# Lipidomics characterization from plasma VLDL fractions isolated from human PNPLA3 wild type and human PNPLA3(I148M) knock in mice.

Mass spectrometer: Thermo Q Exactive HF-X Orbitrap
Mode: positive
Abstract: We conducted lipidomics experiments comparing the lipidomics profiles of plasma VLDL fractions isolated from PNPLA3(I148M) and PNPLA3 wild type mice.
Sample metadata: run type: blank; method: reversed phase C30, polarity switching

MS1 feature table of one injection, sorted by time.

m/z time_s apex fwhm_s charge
253.1774 675 8.1e4 9 -
276.1569 675 6.6e4 8 -
221.1013 676 9.5e4 68 -
337.1606 676 9.1e4 38 -
327.2016 676 8.2e4 65 -
638.6278 676 7.4e4 29 -
222.1713 677 7.2e4 10 -
345.0473 677 7.1e4 9 -
254.1693 678 9.0e4 31 -
291.2722 679 8.3e4 37 -
215.1390 679 8.0e4 8 -
353.1931 679 7.5e4 13 -
381.1495 679 7.0e4 8 -
577.5671 680 1.1e5 23 -
340.3322 680 8.7e4 19 -
407.3348 680 7.4e4 12 -
671.6089 681 1.1e5 20 -
331.0315 681 9.4e4 67 -
204.1342 681 9.4e4 16 -
241.1546 681 8.5e4 21 -
240.1810 681 7.4e4 6 -
211.1692 682 1.0e5 5 -
201.1234 682 9.4e4 54 -
263.1495 682 8.4e4 22 -
533.5409 682 8.4e4 12 -
288.2177 682 8.0e4 25 -
360.3237 682 7.2e4 6 -
256.1541 682 6.4e4 12 -
335.2553 683 8.9e4 50 -
245.1361 683 7.8e4 12 -
246.1204 683 7.4e4 12 -
725.6876 683 7.4e4 5 -
226.0120 683 7.1e4 6 -
230.1395 683 7.0e4 11 -
263.1865 684 8.6e4 24 -
223.0700 684 8.5e4 7 -
337.1380 684 8.0e4 21 -
266.2226 684 7.9e4 34 -
311.1447 684 6.6e4 7 -
241.0696 685 1.2e5 233 -
